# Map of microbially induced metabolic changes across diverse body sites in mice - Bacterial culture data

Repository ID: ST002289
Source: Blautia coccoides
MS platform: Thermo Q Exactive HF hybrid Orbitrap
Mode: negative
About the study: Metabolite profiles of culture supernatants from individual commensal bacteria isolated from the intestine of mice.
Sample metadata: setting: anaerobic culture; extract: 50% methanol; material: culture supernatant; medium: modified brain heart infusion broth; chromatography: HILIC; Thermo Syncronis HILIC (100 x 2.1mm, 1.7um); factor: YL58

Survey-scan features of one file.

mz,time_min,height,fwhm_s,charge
182.990,4.13,5.4e4,6,-
89.009,4.13,2.9e4,6,-
162.838,4.13,2.7e4,58,-
168.066,4.13,2.7e4,7,-
198.022,4.13,2.4e4,6,-
289.742,4.13,1.7e4,12,-
212.055,4.13,1.5e4,7,-
287.745,4.13,1.5e4,13,-
309.173,4.13,1.5e4,7,-
309.069,4.13,1.4e4,5,-
260.933,4.13,1.3e4,7,-
214.928,4.13,1.2e4,6,-
380.712,4.13,1.1e4,10,-
222.076,4.14,7.3e4,5,1
295.066,4.14,2.8e4,7,-
136.985,4.14,2.4e4,6,-
227.016,4.14,1.9e4,7,-
172.961,4.15,1.1e4,7,-
127.003,4.15,1.1e4,9,-
197.092,4.17,4.1e4,4,-
299.113,4.17,3.9e4,6,1
293.178,4.17,2.9e4,7,-
242.854,4.17,2.2e4,13,-
345.119,4.17,1.5e4,6,-
293.047,4.17,1.3e4,7,-
205.034,4.17,1.1e4,7,-
213.087,4.18,4.7e4,6,-
82.954,4.18,2.2e4,8,-
159.898,4.18,1.5e4,13,-
279.058,4.18,1.2e4,9,-
273.108,4.18,1.2e4,15,-
233.059,4.18,1.0e4,13,-
265.146,4.19,5.4e4,6,1
314.113,4.19,4.5e4,6,-
328.186,4.19,4.4e4,6,-
182.873,4.19,3.5e4,15,-
191.049,4.20,9.3e4,5,1
148.043,4.20,8.5e4,6,-
412.171,4.20,3.6e4,7,1
141.066,4.20,2.5e4,7,-
365.118,4.20,1.7e4,8,-
265.831,4.20,1.5e4,6,-
179.879,4.20,1.4e4,15,-
198.076,4.20,1.3e4,7,-
138.055,4.20,1.2e4,7,-
142.913,4.20,1.2e4,13,-
301.833,4.20,1.1e4,11,-
411.223,4.20,1.1e4,9,-
158.900,4.21,7.3e4,13,-
206.048,4.21,3.5e4,7,-
253.043,4.21,3.4e4,8,-
151.060,4.23,6.4e4,12,-
239.827,4.23,2.4e4,12,-
208.851,4.23,2.2e4,6,-
186.903,4.23,2.0e4,13,-
218.854,4.23,1.2e4,11,-
388.186,4.24,5.9e4,7,1
229.860,4.24,5.5e4,6,-
183.847,4.24,4.6e4,12,-
197.066,4.24,4.1e4,10,-
213.123,4.24,4.0e4,9,-
262.833,4.24,4.0e4,9,-
203.905,4.24,3.4e4,10,-
285.839,4.24,3.0e4,6,-
155.906,4.24,2.9e4,15,-
313.868,4.24,2.4e4,9,-
200.880,4.24,2.2e4,9,-
291.097,4.24,2.1e4,6,-
343.081,4.24,2.1e4,11,-
201.051,4.24,2.0e4,9,-
274.857,4.24,2.0e4,8,-
201.876,4.24,1.9e4,9,-
183.885,4.24,1.8e4,9,-
271.901,4.24,1.4e4,10,-
288.836,4.24,1.4e4,7,-
238.020,4.24,1.3e4,5,-
258.923,4.24,1.3e4,16,-
251.851,4.24,1.3e4,12,-
259.900,4.24,1.2e4,9,-
245.815,4.24,1.1e4,10,-
159.915,4.24,1.1e4,10,-
206.854,4.25,7.6e4,8,-
287.087,4.25,6.8e4,7,1
208.060,4.25,4.1e4,8,-
268.821,4.25,2.5e4,9,-
425.202,4.25,2.4e4,10,1
301.103,4.25,2.3e4,6,-
214.934,4.25,2.2e4,15,-
399.169,4.25,1.7e4,6,-
121.913,4.25,1.7e4,13,-
201.926,4.25,1.3e4,9,-
97.968,4.25,1.3e4,11,-
88.040,4.27,8.3e4,6,-
131.046,4.27,4.0e4,6,-
245.816,4.27,3.1e4,12,-
185.844,4.27,2.8e4,12,-
297.934,4.27,1.3e4,19,-
182.990,4.27,1.1e4,5,-
222.810,4.29,7.4e4,15,-
171.052,4.29,7.4e4,6,-
267.856,4.29,3.6e4,12,-
290.862,4.29,3.5e4,11,-
376.163,4.29,2.4e4,9,-
216.821,4.29,1.6e4,17,-
178.920,4.29,1.5e4,49,-
278.827,4.29,1.3e4,19,-
236.894,4.29,1.3e4,17,-
260.113,4.29,1.1e4,7,-
128.046,4.30,3.8e4,6,-
111.019,4.30,3.4e4,7,-
168.989,4.30,3.3e4,4,-
269.853,4.30,2.1e4,10,-
183.029,4.30,1.4e4,6,-
95.050,4.30,1.3e4,4,-
178.871,4.30,1.1e4,22,-
227.959,4.30,1.1e4,20,-
198.087,4.32,7.1e4,7,1
176.874,4.32,4.0e4,24,-
214.071,4.32,4.0e4,6,-
202.071,4.32,2.7e4,7,-
89.009,4.32,2.4e4,9,-
225.913,4.32,2.1e4,12,-
139.039,4.32,2.0e4,8,-
245.077,4.32,1.8e4,7,-
283.129,4.32,1.6e4,15,-
287.055,4.32,1.1e4,5,-
114.934,4.34,3.3e4,111,-
135.894,4.34,2.6e4,9,-
302.065,4.34,2.5e4,5,-
236.960,4.34,1.2e4,5,-
244.967,4.35,5.8e4,35,-
227.066,4.35,3.1e4,6,-
134.047,4.35,2.7e4,7,-
351.104,4.35,2.1e4,6,-
138.032,4.35,2.0e4,6,-
173.962,4.35,1.7e4,25,-
132.900,4.35,1.4e4,5,-
129.055,4.35,1.4e4,24,-
183.040,4.35,1.3e4,6,-
205.022,4.36,7.5e4,5,1
170.045,4.36,3.8e4,27,-
222.051,4.36,3.6e4,6,-
89.040,4.36,2.4e4,18,-
237.039,4.36,2.1e4,5,-
282.964,4.36,2.0e4,5,-
356.120,4.36,1.9e4,7,-
266.088,4.36,1.2e4,7,-
139.003,4.36,1.1e4,6,-
160.061,4.37,8.7e4,8,1
297.069,4.37,7.9e4,6,1
314.098,4.37,7.3e4,6,1
425.239,4.37,7.3e4,9,1
117.928,4.37,7.1e4,116,-
146.045,4.37,5.9e4,11,-
459.171,4.37,3.2e4,6,-
329.006,4.37,3.2e4,7,-
259.129,4.37,3.0e4,6,-
336.080,4.37,2.8e4,7,-
367.124,4.37,2.2e4,4,-
265.058,4.37,1.9e4,6,-
333.998,4.37,1.9e4,7,-
287.040,4.37,1.8e4,6,-
200.055,4.37,1.7e4,6,-
409.144,4.37,1.5e4,6,-
341.095,4.37,1.4e4,8,-
277.072,4.37,1.3e4,8,-
121.971,4.37,1.3e4,6,-
514.187,4.37,1.2e4,6,-
251.064,4.38,1.3e4,6,-
283.067,4.39,5.4e4,6,1
298.128,4.39,4.8e4,5,1
372.158,4.39,2.3e4,6,-
262.038,4.41,7.5e4,5,1
136.862,4.41,1.1e4,4,-
316.897,4.43,7.9e4,5,-
157.872,4.43,7.6e4,13,-
260.020,4.43,5.8e4,5,-
185.949,4.43,4.7e4,28,-
249.807,4.43,4.2e4,10,-
318.894,4.43,4.1e4,6,-
291.957,4.43,4.0e4,5,-
168.989,4.43,2.7e4,7,-
354.870,4.43,2.7e4,6,-
352.873,4.43,2.5e4,6,-
219.043,4.43,2.5e4,7,-
374.170,4.43,2.3e4,4,-
212.978,4.43,2.2e4,6,-
299.030,4.43,2.2e4,5,-
385.073,4.43,2.2e4,3,-
346.976,4.43,1.7e4,5,-
277.049,4.43,1.6e4,5,-
422.122,4.43,1.5e4,4,-
238.128,4.43,1.5e4,13,-
182.873,4.43,1.5e4,8,-
229.938,4.43,1.4e4,27,-
249.991,4.43,1.3e4,4,-
214.015,4.43,1.3e4,4,-
274.955,4.43,1.2e4,5,-
141.959,4.43,1.2e4,30,-
304.046,4.43,1.2e4,5,-
